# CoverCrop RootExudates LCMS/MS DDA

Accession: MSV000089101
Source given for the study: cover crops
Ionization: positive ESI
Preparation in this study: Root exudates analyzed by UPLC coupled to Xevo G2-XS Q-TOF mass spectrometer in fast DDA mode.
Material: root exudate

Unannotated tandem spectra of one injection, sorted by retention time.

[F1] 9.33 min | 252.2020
80.064 262
91.057 242
95.043 242
95.088 252
97.063 192
97.100 192
101.033 202
106.969 262
107.087 242
109.060 222
109.103 999
114.092 293
115.056 212
117.073 202
126.095 242
130.072 202
131.083 202
143.080 212
144.137 212
154.123 202
160.993 363
165.090 515
168.138 202
169.096 212
170.158 434
179.082 202
181.143 212
183.128 686
195.103 202
219.116 262
222.093 202
223.142 202
234.230 333
236.108 222
236.157 242
237.051 303

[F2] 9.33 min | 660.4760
132.087 201
133.089 999
153.103 363
177.111 724
184.061 209
193.158 185
219.130 346
221.149 387
229.224 588
271.124 226
313.234 185
326.182 338
359.209 185
379.316 226
398.098 258
435.104 193
444.257 177
463.276 177
488.273 266
531.304 330
534.401 395
578.247 250
600.255 363
600.288 306
601.397 363
619.360 193
620.340 379
620.361 234
621.379 306
643.423 193
644.483 193
646.804 258
648.620 218

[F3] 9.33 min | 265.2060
98.982 360
100.110 590
112.118 393
115.061 426
135.118 655
141.073 573
149.015 295
151.033 311
164.878 295
165.020 295
166.082 328
166.131 999
168.083 295
169.143 803
169.180 426
174.101 344
183.099 295
184.088 295
191.040 393
193.156 328
194.075 459
195.107 360
195.184 295
207.082 344
209.096 311
211.047 328
223.136 459
224.111 295
224.136 295
232.083 442
236.083 360
236.129 851
236.143 360
237.140 606
247.116 328
250.154 360

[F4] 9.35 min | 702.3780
89.062 54
116.105 55
133.082 174
144.073 99
151.105 68
220.044 65
229.151 193
233.192 106
265.158 58
319.185 65
338.948 70
357.154 304
358.156 63
368.176 128
369.171 70
370.175 63
397.839 63
399.238 55
416.171 72
449.283 58
467.324 63
494.973 94
548.577 58
556.716 60
579.967 60
591.301 58
617.646 104
621.340 65
621.384 72
639.800 53
661.379 60
662.028 106
684.326 82
688.359 63
691.369 68
702.385 999

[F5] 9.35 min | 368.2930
59.049 43
93.037 85
105.035 108
123.084 72
125.054 104
127.016 43
179.014 49
179.106 51
190.090 45
193.080 55
195.098 62
196.049 43
200.114 43
209.096 43
210.191 91
224.089 91
235.006 47
237.117 55
242.037 91
242.206 79
248.202 43
251.178 51
253.134 81
256.270 47
267.282 102
272.162 70
274.232 79
287.033 47
289.166 98
293.193 43
299.954 51
309.165 43
324.328 999
327.155 51
327.176 43
351.199 51

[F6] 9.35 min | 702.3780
133.088 697
153.095 219
183.178 219
184.075 219
214.210 656
285.081 229
357.146 999
369.140 416
373.117 281
384.193 239
389.199 375
395.219 250
425.153 271
501.283 927
531.815 250
546.168 250
559.320 250
587.398 364
601.231 219
626.362 260
656.436 500
661.262 229
673.806 312
686.759 250

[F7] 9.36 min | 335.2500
71.085 33
73.068 33
85.100 171
89.060 999
90.063 33
100.988 37
107.075 61
119.086 37
124.076 44
133.081 108
133.089 218
141.073 39
148.082 39
151.094 37
151.102 130
151.108 49
153.854 74
173.053 100
174.097 41
181.073 41
193.117 39
195.123 53
201.129 35
233.073 44
236.108 48
241.107 68
245.233 44
256.263 37
265.123 35
294.187 124
295.213 135
301.218 42
317.216 61
318.300 39
320.233 35
335.251 44

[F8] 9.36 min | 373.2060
88.079 49
88.085 153
96.096 56
107.086 46
118.081 100
149.061 54
158.988 46
161.134 71
177.132 58
196.136 117
207.188 80
209.156 58
209.204 185
219.172 51
240.272 61
263.205 49
264.152 80
267.001 56
274.148 61
274.212 61
277.135 80
291.141 56
291.186 54
292.290 73
308.352 58
326.343 999
329.289 93
339.225 63
345.123 68
351.243 51
356.280 46
356.331 90
356.350 197
356.365 124
357.358 46
373.204 58

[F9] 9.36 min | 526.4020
80.054 238
100.119 238
131.069 227
132.085 386
133.092 386
138.066 238
147.126 250
192.100 227
207.061 227
211.094 522
238.122 259
239.122 250
249.156 272
283.155 227
287.214 545
309.122 295
313.142 545
346.158 318
358.152 339
359.129 284
361.179 238
445.224 284
453.221 375
468.248 477
468.287 329
468.343 511
483.225 999
485.297 488
487.217 375
487.254 238
487.347 272
492.333 272
508.413 477
511.283 261
524.319 250

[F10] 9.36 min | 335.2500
71.085 159
71.090 114
73.069 71
85.107 148
89.062 999
90.068 106
107.069 130
131.048 68
133.084 187
133.100 212
138.140 73
148.032 185
151.042 68
151.098 137
156.979 56
157.109 104
161.054 73
161.129 126
163.158 106
166.157 61
173.097 63
199.113 61
221.031 101
224.118 67
235.151 76
255.083 83
263.155 94
263.245 63
294.197 101
295.190 96
295.214 134
296.225 63
299.277 94
317.231 61
318.093 58
318.221 78

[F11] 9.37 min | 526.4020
99.986 359
138.067 562
143.088 437
144.079 656
145.073 437
173.130 343
193.022 328
207.076 312
211.087 375
238.124 390
283.001 312
289.176 390
309.327 531
310.139 515
314.108 312
326.232 343
351.132 375
357.147 609
359.174 297
367.144 328
382.260 375
385.294 328
403.223 515
408.728 343
415.250 375
418.200 468
421.247 609
426.340 890
427.990 312
435.263 390
445.173 531
445.800 312
449.035 375
485.224 546
498.304 359
508.407 999

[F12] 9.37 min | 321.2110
93.068 395
100.116 708
106.039 500
107.085 541
119.086 520
121.072 479
124.081 416
134.042 416
137.136 853
139.999 791
161.098 520
175.103 437
179.041 500
179.130 603
195.084 520
206.196 437
212.155 770
220.123 458
224.080 687
227.188 458
233.211 479
235.140 666
235.187 437
238.191 624
239.131 999
239.212 500
240.155 437
246.107 500
246.173 416
268.202 520
281.050 416
281.069 500
281.097 624
286.161 416
290.100 437
303.227 479

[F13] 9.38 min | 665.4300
116.077 455
153.127 354
184.073 253
207.951 253
226.902 266
248.168 253
317.242 303
319.228 278
332.089 354
340.892 531
354.006 329
396.182 266
396.258 240
404.246 696
407.327 240
493.772 354
515.956 240
560.276 341
562.967 266
565.113 253
583.310 999
584.310 329
585.453 291
588.558 354
609.290 253
614.331 240
619.428 379
621.166 405
621.228 278
625.319 278
645.362 367
647.564 278

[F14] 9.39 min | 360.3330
117.070 48
119.086 999
120.087 37
120.095 38
240.270 209
251.143 156

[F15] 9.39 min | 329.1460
65.044 57
115.058 69
155.083 68
157.101 57
159.084 42
166.087 60
167.097 92
171.118 54
179.088 68
180.097 159
181.101 103
182.107 60
191.082 77
194.105 62
195.118 533
196.121 150
196.131 150
204.104 57
209.097 178
209.117 83
223.116 507
223.148 208
224.118 97
232.004 45
233.130 60
240.176 92
251.147 999
252.147 75
261.133 80
279.147 65
288.225 57
289.165 92
289.235 51
296.137 57
312.265 75
312.281 83

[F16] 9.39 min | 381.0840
141.961 186
145.066 157
147.124 142
149.127 149
163.005 149
163.080 157
165.092 142
174.098 179
207.081 209
215.031 171
221.148 216
229.162 283
234.068 194
236.068 164
237.113 253
250.092 470
251.121 179
252.152 179
253.082 194
260.243 276
261.121 171
267.128 224
277.147 157
278.138 149
294.142 350
310.235 194
318.273 253
324.142 209
335.196 149
337.333 194
341.098 149
341.183 201
341.220 999
352.316 268
353.201 157
363.245 537

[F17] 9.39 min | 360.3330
91.055 70
117.069 67
119.086 999
120.089 73
195.117 31
240.270 242
251.143 135

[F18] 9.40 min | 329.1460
120.079 41
143.087 75
149.098 45
155.087 43
155.094 53
157.061 44
163.140 64
166.071 45
180.088 68
181.099 85
187.060 53
193.098 75
194.113 45
195.116 615
199.120 45
202.080 68
209.095 113
209.142 71
216.142 45
216.173 45
221.100 47
223.117 429
223.154 114
230.201 47
233.141 70
239.139 45
242.097 53
251.150 999
255.167 43
265.170 60
284.206 45
284.233 45
288.230 41
293.155 56
300.334 58
311.265 47

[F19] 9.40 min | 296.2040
83.082 156
85.064 209
100.046 271
110.116 402
111.043 334
115.054 209
121.065 136
121.101 384
131.081 136
145.111 214
149.131 188
171.036 141
171.103 250
172.090 250
172.114 156
186.095 141
195.116 391
197.050 266
201.044 151
201.135 141
211.062 168
212.110 527
221.140 183
233.074 177
237.077 261
238.164 136
245.224 224
247.007 151
265.092 142
265.106 999
267.044 177
267.200 422
278.189 240
279.179 266
280.127 988
281.135 266

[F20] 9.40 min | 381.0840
69.068 281
90.066 281
91.060 506
115.052 281
117.004 380
128.141 338
141.964 689
145.102 281
149.129 295
152.063 338
157.102 295
167.992 295
206.924 492
207.123 366
209.101 914
215.007 351
226.873 380
227.172 309
236.990 281
237.005 408
241.087 380
251.175 548
262.228 591
263.168 661
265.159 281
294.191 450
295.163 295
326.143 380
335.179 351
336.184 281
340.192 534
341.111 338
341.179 999
341.195 295
350.241 689
351.185 323

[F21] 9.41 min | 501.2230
89.065 64
104.073 64
110.034 490
123.043 359
129.071 67
137.094 84
209.076 242
210.091 999
210.144 64
211.099 254
249.065 59
250.922 125
254.244 59
267.129 59
297.134 64
313.149 100
315.141 115
315.153 117
321.114 72
329.163 67
334.242 100
349.125 95
350.201 61
351.953 67
355.159 75
357.174 114
363.166 81
373.287 67
402.268 64
405.678 70
414.270 61
419.130 75
433.170 75
433.250 181
441.302 59
463.310 150

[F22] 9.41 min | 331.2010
83.056 339
85.015 207
91.054 461
95.047 446
95.058 182
95.085 231
113.062 198
113.070 248
123.026 239
129.024 198
145.103 198
158.097 173
163.133 405
191.182 306
203.111 198
203.190 380
204.101 173
208.124 173
209.065 223
215.145 215
223.114 396
225.133 198
229.128 182
231.168 231
234.123 223
240.254 182
240.268 999
243.205 173
254.239 330
267.178 182
275.134 190
277.087 198
288.234 198
291.181 314
302.288 231
316.152 272

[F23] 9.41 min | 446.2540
139.111 94
151.145 72
185.133 137
204.148 72
205.922 72
208.029 142
231.139 999
232.145 170
247.045 78
259.136 246
263.162 229
277.150 163
277.187 760
291.155 221
292.158 104
305.144 75
305.165 96
305.179 99
306.165 72
309.199 110
309.213 420
319.175 116
319.191 182
320.264 75
323.185 72
327.200 94
346.172 115
347.274 72
364.176 75
369.231 134
369.299 88
387.253 313
404.179 72
405.221 75
406.262 142
428.302 112

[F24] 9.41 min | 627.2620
89.060 407
101.099 389
154.071 481
162.037 870
191.996 407
215.184 389
235.187 389
243.136 407
263.189 500
263.202 370
289.184 444
337.797 500
341.132 574
348.229 999
390.104 500
415.104 370
443.117 370
507.240 518
517.769 999
524.037 537
527.303 407
539.335 537
555.380 407
557.439 370
563.243 370
582.225 370
608.019 537
608.337 370
609.368 389
610.294 481
610.390 444
617.169 444

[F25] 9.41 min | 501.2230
88.039 167
93.038 203
123.040 308
123.047 681
123.052 326
139.039 188
188.138 312
209.079 283
210.078 473
210.087 999
210.098 810
211.090 305
220.107 283
224.080 283
230.954 210
232.102 188
237.146 196
248.094 152
259.208 254
306.896 312
313.132 152
315.159 522
330.977 609
333.188 268
369.107 225
371.243 159
382.276 167
391.798 210
421.901 203
440.290 174
442.348 181
459.166 181
460.217 268
483.320 159
484.314 167

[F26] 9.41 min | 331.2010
85.015 130
91.053 204
95.050 194
100.076 118
137.054 100
148.114 114
159.119 100
163.135 104
181.096 142
181.120 104
187.080 100
187.120 118
189.172 180
195.125 171
200.116 104
203.093 104
203.111 564
204.117 123
205.188 128
216.114 287
225.129 185
229.129 298
231.135 104
239.092 118
243.132 190
243.179 114
244.144 137
249.829 114
254.157 179
254.876 147
262.109 133
285.242 118
289.061 104
321.234 128
326.099 156
331.203 999

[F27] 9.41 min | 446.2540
119.083 93
171.035 93
179.110 86
185.135 124
189.123 166
211.094 86
223.062 114
223.126 162
225.123 86
231.140 999
235.172 138
259.134 193
263.153 98
263.166 291
264.173 117
277.183 809
277.202 107
291.161 816
292.156 162
292.174 96
302.182 96
305.178 605
309.260 93
310.213 141
331.177 103
337.206 285
338.223 272
358.225 93
363.272 93
364.150 89
365.296 117
369.225 131
387.257 439
388.264 89
406.205 107
406.229 134

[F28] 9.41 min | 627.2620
112.110 274
124.035 231
145.101 659
157.124 999
170.069 231
175.114 252
230.117 307
240.100 285
240.866 307
281.143 406
291.146 362
307.026 242
381.796 231
388.679 252
417.230 240
420.834 296
421.956 263
449.080 263
456.024 242
465.258 252
496.394 274
528.371 285
550.029 242
564.219 538
566.373 231
584.687 296
585.333 263
595.354 263
606.448 263
606.666 318
607.994 252
608.330 242
611.434 307

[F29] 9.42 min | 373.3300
209.203 937
210.204 72
210.216 31
291.281 999
292.284 166

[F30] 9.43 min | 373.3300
209.202 999
210.196 42
281.150 37
282.278 37
291.257 43
291.281 924
292.283 146
292.301 58

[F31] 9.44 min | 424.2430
89.062 387
114.093 255
134.087 421
135.120 294
139.006 255
164.090 264
168.078 431
182.963 304
191.139 264
191.177 392
196.080 352
201.097 235
207.139 264
215.001 264
217.112 362
252.243 323
270.227 245
284.176 245
284.251 382
297.263 323
303.237 245
304.201 255
318.855 245
322.319 588
337.205 999
338.211 225
342.321 313
343.149 312
343.212 401
352.221 405
357.155 615
366.250 255
368.203 470
384.192 362
394.215 323
395.206 411

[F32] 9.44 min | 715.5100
57.033 40
99.078 71
101.102 82
117.090 545
117.097 326
175.133 999
176.149 72
187.109 55
193.162 40
228.760 59
233.163 74
265.108 87
280.180 47
287.103 69
291.225 40
294.241 45
349.264 62
381.055 40
386.687 55
407.488 57
437.259 52
445.215 37
448.305 39
481.269 40
505.134 45
525.308 59
580.310 50
596.018 55
607.848 76
612.384 42
615.879 42
632.256 40
635.282 39
653.783 47
674.309 40
697.409 42

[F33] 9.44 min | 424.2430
69.075 123
71.092 147
81.068 129
89.063 510
89.066 246
123.117 235
133.091 294
161.091 123
169.013 135
183.057 182
208.966 159
210.095 153
217.116 147
218.110 376
226.160 200
227.158 194
281.193 247
283.223 129
295.250 135
298.130 123
322.315 839
337.218 217
342.135 235
342.245 176
343.128 188
352.203 135
354.070 129
357.149 999
365.149 141
368.202 460
372.297 129
375.378 217
383.217 141
395.214 898
395.235 147
424.242 282

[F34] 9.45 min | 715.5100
59.052 211
97.066 44
115.078 136
117.093 999
147.090 50
157.123 83
175.136 926
176.136 156
197.190 46
215.168 90
233.170 92
233.180 90
266.080 106
273.161 142
292.218 88
309.222 46
329.176 65
351.662 236
357.247 61
381.148 50
408.707 52
465.320 50
467.173 69
505.950 104
529.203 44
531.357 58
534.831 56
568.269 54
607.808 46
614.371 79
629.273 65
629.372 44
631.267 54
654.171 61
675.235 46
675.400 46

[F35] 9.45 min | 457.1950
335.155 999
376.183 207
429.196 74

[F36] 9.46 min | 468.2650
90.064 256
93.075 999
95.090 743
105.040 402
111.119 268
119.000 293
133.089 512
139.109 329
145.098 293
162.975 280
163.066 341
163.079 305
163.088 402
176.125 366
203.194 268
213.188 548
219.030 268
248.087 293
258.155 293
267.097 390
282.128 280
294.241 280
298.960 268
300.108 378
311.969 987
324.157 280
328.914 329
336.293 658
378.331 317
387.032 341
388.688 414
405.180 268
406.260 366
423.334 317
427.255 353
461.716 317

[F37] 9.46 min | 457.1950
335.155 999
357.145 63
376.182 203
429.186 46

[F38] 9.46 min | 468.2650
95.087 432
109.101 276
123.119 157
125.103 194
137.059 179
139.086 313
149.132 179
154.034 164
157.123 171
163.072 365
175.096 179
175.117 209
181.106 254
212.055 179
213.051 306
233.156 261
247.174 186
271.971 201
291.129 179
291.179 179
317.185 216
323.273 179
324.159 999
324.179 179
324.226 164
352.156 320
370.272 164
381.122 746
387.194 186
395.169 216
399.116 291
406.290 320
427.284 231
428.219 186
432.380 291
441.313 462

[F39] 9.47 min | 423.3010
85.101 173
87.041 46
87.049 34
89.060 999
119.085 59
133.086 370
133.097 237
147.124 35
163.149 46
173.132 70
177.119 99
187.160 52
195.120 43
216.113 386
240.111 99
279.169 79
283.066 36
283.171 70
285.146 45
295.164 55
296.245 38
310.131 40
337.242 104
338.142 68
338.161 80
365.173 39
366.192 119
367.193 146
373.218 42
375.238 58
394.197 145
394.219 797
395.222 214
405.356 46
406.375 54
423.300 43

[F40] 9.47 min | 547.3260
83.049 579
131.087 552
135.118 552
137.052 973
173.110 526
174.949 710
177.087 684
235.090 500
249.130 894
253.168 500
279.107 473
314.074 868
357.148 978
357.156 512
359.185 947
366.098 631
367.125 526
380.247 999
380.745 552
405.222 947
446.352 658
487.336 789
489.335 500
489.360 684
496.315 526
496.791 894
503.290 552
507.107 605
507.217 868
512.238 473
512.325 473
530.425 894
544.365 552
545.270 631
